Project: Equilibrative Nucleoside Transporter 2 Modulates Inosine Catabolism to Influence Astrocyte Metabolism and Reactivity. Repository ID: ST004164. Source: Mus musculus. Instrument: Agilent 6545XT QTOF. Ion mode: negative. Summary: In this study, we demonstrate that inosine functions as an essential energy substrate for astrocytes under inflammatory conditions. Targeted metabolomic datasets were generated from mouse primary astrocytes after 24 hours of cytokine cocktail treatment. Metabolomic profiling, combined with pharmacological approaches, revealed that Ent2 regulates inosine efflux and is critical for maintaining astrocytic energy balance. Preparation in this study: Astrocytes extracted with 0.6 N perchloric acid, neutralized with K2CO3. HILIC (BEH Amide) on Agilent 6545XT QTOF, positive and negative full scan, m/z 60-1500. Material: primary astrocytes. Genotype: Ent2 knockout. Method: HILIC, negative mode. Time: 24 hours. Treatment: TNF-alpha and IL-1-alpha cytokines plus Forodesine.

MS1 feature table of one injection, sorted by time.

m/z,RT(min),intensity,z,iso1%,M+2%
283.3,0.20,2.7e2,-,-,-
69.0,0.24,2.9e2,-,-,-
66.0,0.24,2.4e2,-,-,-
80.9,0.29,2.6e2,-,-,-
99.0,0.34,3.2e2,-,-,-
116.9,0.35,3.0e2,-,-,-
99.0,0.49,3.8e2,-,-,-
234.0,0.54,3.7e2,-,-,-
80.9,0.54,2.4e2,-,-,-
116.9,0.72,3.3e2,-,-,-
99.0,0.79,3.5e2,-,-,-
1155.8,0.89,2.9e2,-,-,-
205.0,1.49,3.0e2,-,-,-
72.0,1.55,3.6e2,-,-,-
217.0,1.64,2.9e2,-,-,-
173.0,1.74,2.6e2,-,-,-
165.0,1.81,3.8e2,-,-,-
112.1,1.82,3.1e2,-,-,-
280.0,1.83,3.0e2,-,-,-
232.9,1.88,3.8e2,-,-,-
88.0,1.98,3.2e2,-,-,-
70.9,2.03,3.0e2,-,-,-
97.0,2.12,3.1e2,-,-,-
203.0,2.12,2.9e2,-,-,-
160.8,2.13,3.1e2,-,-,-
162.8,2.13,3.0e2,-,-,-
223.0,2.15,3.5e2,-,-,-
69.0,2.17,3.2e2,-,-,-
136.9,2.17,3.1e2,-,-,-
187.0,2.24,3.6e2,-,-,-
115.0,2.26,2.5e2,-,-,-
203.1,2.27,3.5e2,-,-,-
329.1,2.38,3.2e2,-,-,-
201.0,2.43,2.4e2,-,-,-
140.0,2.48,3.4e2,-,-,-
153.0,2.55,3.4e2,-,-,-
84.0,2.57,3.4e2,-,-,-
73.0,2.59,2.9e2,-,-,-
59.0,2.63,3.7e2,-,-,-
154.9,2.65,3.1e2,-,-,-
287.0,2.72,3.7e2,-,-,-
73.0,2.78,2.7e2,-,-,-
173.0,2.91,3.6e2,-,-,-
85.0,2.93,3.4e2,-,-,-
154.9,2.95,2.7e2,-,-,-
107.0,3.04,3.3e2,-,-,-
146.0,3.08,3.7e2,-,-,-
206.0,3.12,3.6e2,-,-,-
62.0,3.12,2.6e2,-,-,-
1022.7,3.27,2.9e2,-,-,-
952.7,3.28,3.7e2,-,-,-
904.7,3.28,3.5e2,-,-,-
592.8,3.28,3.4e2,-,-,-
903.7,3.29,3.8e2,-,-,-
842.7,3.29,3.2e2,-,-,-
434.9,3.30,2.4e2,-,-,-
1001.7,3.31,3.5e2,1,94,-
1180.7,3.32,3.6e2,-,-,-
932.7,3.34,3.3e2,-,-,-
1059.7,3.37,3.5e2,-,-,-
1179.7,3.37,3.0e2,-,-,-
651.9,3.38,3.1e2,-,-,-
1109.7,3.39,2.6e2,-,-,-
1011.8,3.40,3.5e2,-,-,-
749.8,3.42,3.5e2,-,-,-
1030.7,3.42,2.8e2,-,-,-
1275.7,3.43,2.8e2,-,-,-
1089.3,3.44,2.7e2,-,-,-
847.8,3.48,3.6e2,-,-,-
1108.7,3.48,3.3e2,-,-,-
1157.7,3.51,3.6e2,1,79,-
1040.3,3.51,3.2e2,-,-,-
1304.7,3.51,3.2e2,-,-,-
991.8,3.52,3.7e2,-,-,-
1255.7,3.53,3.7e2,-,-,-
1286.7,3.56,3.6e2,-,-,-
1060.7,3.56,3.3e2,-,-,-
1238.7,3.56,3.3e2,-,-,-
1332.7,3.56,3.3e2,-,-,-
1236.2,3.56,3.1e2,-,-,-
1187.2,3.57,3.2e2,-,-,-
1305.7,3.57,2.9e2,-,-,-
945.8,3.59,2.6e2,-,-,-
1160.7,3.66,2.6e2,-,-,-
64.0,3.67,3.8e2,-,-,-
1218.8,3.69,3.1e2,-,-,-
1220.8,3.70,3.8e2,-,-,-
1064.8,3.70,2.9e2,-,-,-
438.9,3.71,3.2e2,-,-,-
1106.9,3.73,3.8e2,-,-,-
838.0,3.76,3.5e2,-,-,-
1034.0,3.76,3.3e2,-,-,-
1030.0,3.76,3.6e2,-,-,-
1231.0,3.76,3.3e2,-,-,-
607.0,3.79,3.8e2,-,-,-
201.0,3.81,2.7e2,-,-,-
564.9,3.82,3.2e2,-,-,-
459.0,3.83,3.7e2,-,-,-
580.9,3.83,3.4e2,-,-,-
536.1,3.95,3.5e2,-,-,-
